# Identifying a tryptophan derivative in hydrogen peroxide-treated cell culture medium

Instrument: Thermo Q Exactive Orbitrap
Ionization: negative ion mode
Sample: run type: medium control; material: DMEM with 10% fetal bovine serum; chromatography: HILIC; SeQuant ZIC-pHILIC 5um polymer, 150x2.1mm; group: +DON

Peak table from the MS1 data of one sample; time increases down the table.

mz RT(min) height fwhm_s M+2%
127.8962 4.33 5.0e4 23 -
214.1094 4.33 4.5e4 67 -
136.8621 4.33 4.2e4 11 -
233.9844 4.33 4.0e4 17 -
105.0585 4.33 3.8e4 20 -
216.8298 4.33 3.7e4 10 -
91.0388 4.33 3.6e4 15 -
225.7955 4.33 3.6e4 15 -
122.0362 4.33 3.3e4 17 -
85.9985 4.33 3.2e4 40 -
207.1385 4.33 2.9e4 133 -
163.9073 4.33 2.7e4 17 -
293.1762 4.33 2.5e4 10 -
146.0480 4.33 2.5e4 67 -
260.9610 4.33 2.5e4 13 -
159.8859 4.33 2.4e4 21 -
154.0864 4.33 2.3e4 21 -
213.0969 4.33 2.0e4 9 -
212.8343 4.35 1.2e5 11 -
214.8324 4.35 1.1e5 11 -
107.9330 4.35 1.1e5 12 -
107.0550 4.35 1.0e5 32 -
134.8637 4.35 9.2e4 15 -
178.0502 4.35 8.2e4 43 -
203.8684 4.35 7.1e4 11 -
204.9861 4.35 4.0e4 14 -
206.9321 4.35 3.2e4 12 -
154.9976 4.35 3.1e4 16 -
96.9345 4.35 2.4e4 15 -
113.0597 4.35 1.9e4 21 -
178.0978 4.35 1.8e4 15 -
85.0032 4.35 1.7e4 16 -
203.8339 4.37 5.6e4 12 -
130.9301 4.37 2.8e4 17 -
136.8621 4.39 4.5e4 8 -
131.0202 4.39 3.4e4 36 -
98.9480 4.39 2.2e4 7 -
93.0276 4.41 4.2e4 24 -
126.0550 4.41 2.4e4 80 -
203.1045 4.41 2.4e4 68 -
68.0243 4.41 2.1e4 18 -
185.0826 4.44 1.8e5 103 -
117.0195 4.44 1.7e5 98 -
212.0937 4.44 1.6e5 103 -
107.0149 4.44 9.5e4 8 -
197.0827 4.44 6.0e4 48 -
205.1089 4.44 3.4e4 84 -
135.0189 4.44 3.0e4 53 -
206.1042 4.44 2.6e4 93 -
174.0665 4.46 1.3e5 97 -
133.0397 4.46 1.2e5 103 -
188.0935 4.46 1.1e5 102 -
143.0353 4.46 1.1e5 25 -
89.0134 4.46 9.6e4 59 -
155.0354 4.46 9.5e4 10 -
142.0400 4.46 9.0e4 91 -
94.0400 4.46 8.9e4 88 -
172.0701 4.46 7.3e4 92 -
115.0291 4.46 6.4e4 47 -
226.0842 4.46 6.4e4 63 -
199.0620 4.46 6.0e4 86 -
185.0462 4.46 4.9e4 9 -
195.0670 4.46 4.6e4 45 -
181.0512 4.46 4.0e4 51 -
170.0715 4.46 3.9e4 34 -
256.0952 4.46 3.8e4 17 -
202.1093 4.46 3.5e4 23 -
108.0443 4.46 3.5e4 25 -
245.1154 4.46 3.4e4 90 -
217.1089 4.46 2.9e4 93 -
109.0189 4.46 2.9e4 78 -
186.0666 4.46 2.7e4 45 -
232.1201 4.46 2.2e4 43 -
239.0685 4.46 1.9e4 19 -
268.0952 4.48 3.2e4 18 -
133.9907 4.48 2.8e4 10 -
220.9359 4.48 2.5e4 124 -
358.8809 4.50 2.6e4 98 -
99.0440 4.50 2.3e4 71 -
164.0378 4.50 2.3e4 31 -
112.0586 4.50 2.3e4 10 -
162.9020 4.52 8.3e4 11 -
144.0446 4.52 3.1e4 18 -
239.1399 4.52 1.9e4 90 -
164.8991 4.54 4.6e4 11 -
220.1784 4.60 1.8e4 14 -
93.0177 4.62 6.5e4 7 -
91.0388 4.62 3.3e4 5 -
320.8958 4.62 2.5e4 51 -
305.1272 4.62 1.8e4 12 -
93.0276 4.64 2.8e4 11 -
85.0396 4.66 2.8e4 77 -
153.0408 4.66 2.5e4 27 -
135.0441 4.66 1.9e4 17 -
93.0179 4.73 7.7e4 10 -
238.1091 4.73 2.1e4 16 -
114.0186 4.75 5.5e4 99 -
91.0389 4.75 3.2e4 44 -
119.0478 4.75 3.1e4 90 -
139.0696 4.75 2.8e4 36 -
108.0466 4.75 2.6e4 30 -
219.0996 4.75 2.5e4 27 -
154.0864 4.75 2.5e4 65 -
137.0822 4.75 2.3e4 28 -
247.0947 4.75 2.2e4 10 -
230.0680 4.75 2.1e4 31 -
140.0706 4.75 2.1e4 9 -
197.9573 4.75 2.1e4 21 -
112.0141 4.75 2.0e4 20 -
82.0480 4.75 2.0e4 61 -
158.1258 4.75 1.8e4 19 -
293.1270 4.75 1.8e4 15 -
294.1111 4.75 1.7e4 53 -
235.1701 4.77 2.1e4 185 -
263.1051 4.77 1.9e4 36 -
182.0465 4.83 6.3e4 101 -
150.0493 4.83 3.4e4 19 -
83.0376 4.83 3.0e4 22 -
83.0433 4.83 3.0e4 35 -
153.0772 4.83 3.0e4 35 -
68.0243 4.83 2.6e4 8 -
97.0032 4.83 2.5e4 14 -
279.1112 4.83 2.4e4 29 -
102.0086 4.83 2.3e4 7 -
273.1107 4.83 2.1e4 44 -
178.0978 4.83 2.1e4 34 -
87.0189 4.83 2.0e4 82 -
208.0624 4.83 2.0e4 29 -
271.1315 4.83 1.9e4 29 -
256.1203 4.83 1.8e4 17 -
136.0142 4.83 1.8e4 27 -
182.0927 4.83 1.8e4 19 -
93.0196 4.83 1.7e4 21 -
209.0575 4.83 1.7e4 21 -
145.0193 4.83 1.7e4 39 -
107.0555 4.85 9.7e4 18 -
80.0243 4.85 7.6e4 19 -
93.0276 4.85 3.1e4 23 -
125.0539 4.85 2.9e4 90 -
163.0810 4.85 1.9e4 12 -
134.0479 4.85 1.9e4 10 -
94.9961 4.88 3.8e4 76 -
85.9985 4.88 3.0e4 27 -
141.0295 4.88 1.9e4 20 -
176.0379 4.90 2.4e4 29 -
118.0036 4.90 1.7e4 13 -
125.0458 4.90 1.7e4 25 -
186.1128 4.92 5.4e4 50 -
298.9136 4.92 5.2e4 60 -
186.0414 4.92 2.7e4 33 -
272.0187 4.92 2.5e4 98 -
183.0516 4.92 2.4e4 60 -
135.9700 4.92 2.2e4 60 -
185.0654 4.92 2.0e4 30 -
159.0497 4.92 1.9e4 16 -
135.0441 4.92 1.8e4 65 -
201.0969 4.92 1.8e4 17 -
237.0891 4.94 1.0e5 98 -
107.0155 4.94 9.4e4 8 -
143.0353 4.94 7.4e4 32 -
223.0733 4.94 7.1e4 28 -
242.1045 4.94 6.0e4 27 -
106.0995 4.94 4.6e4 5 -
187.0983 4.94 4.6e4 36 -
267.1000 4.94 3.6e4 27 -
144.0431 4.94 3.1e4 46 -
259.0949 4.94 2.8e4 17 -
199.0984 4.94 2.8e4 28 -
284.1267 4.94 2.7e4 43 -
141.0197 4.94 2.5e4 40 -
217.0727 4.94 2.4e4 46 -
83.0103 4.94 2.4e4 27 -
109.0192 4.94 2.2e4 30 -
265.1208 4.94 2.1e4 31 -
281.1158 4.94 2.1e4 21 -
280.1316 4.94 2.0e4 38 -
211.0813 4.94 2.0e4 16 -
244.0838 4.94 1.9e4 47 -
280.0953 4.94 1.8e4 20 -
247.0949 4.94 1.8e4 9 -
258.0997 4.94 1.8e4 20 -
109.0225 4.94 1.7e4 14 -
293.1761 4.96 2.8e4 62 -
212.0573 4.96 2.5e4 27 -
129.0448 4.96 2.2e4 32 -
132.0305 4.96 2.2e4 41 -
127.0026 4.96 2.1e4 9 -
186.0858 4.96 1.7e4 18 -
107.0548 4.98 7.7e4 7 -
139.9746 5.03 2.6e4 99 -
197.9574 5.03 1.7e4 41 -
146.0271 5.07 6.1e4 24 -
117.0546 5.09 6.7e4 32 -
141.9228 5.09 2.2e4 187 -
91.0056 5.09 2.2e4 20 -
193.9944 5.12 5.9e4 23 -
91.0053 5.12 2.5e4 24 -
105.9806 5.12 2.2e4 33 -
143.0353 5.14 5.6e4 9 -
156.0306 5.14 2.0e4 11 -
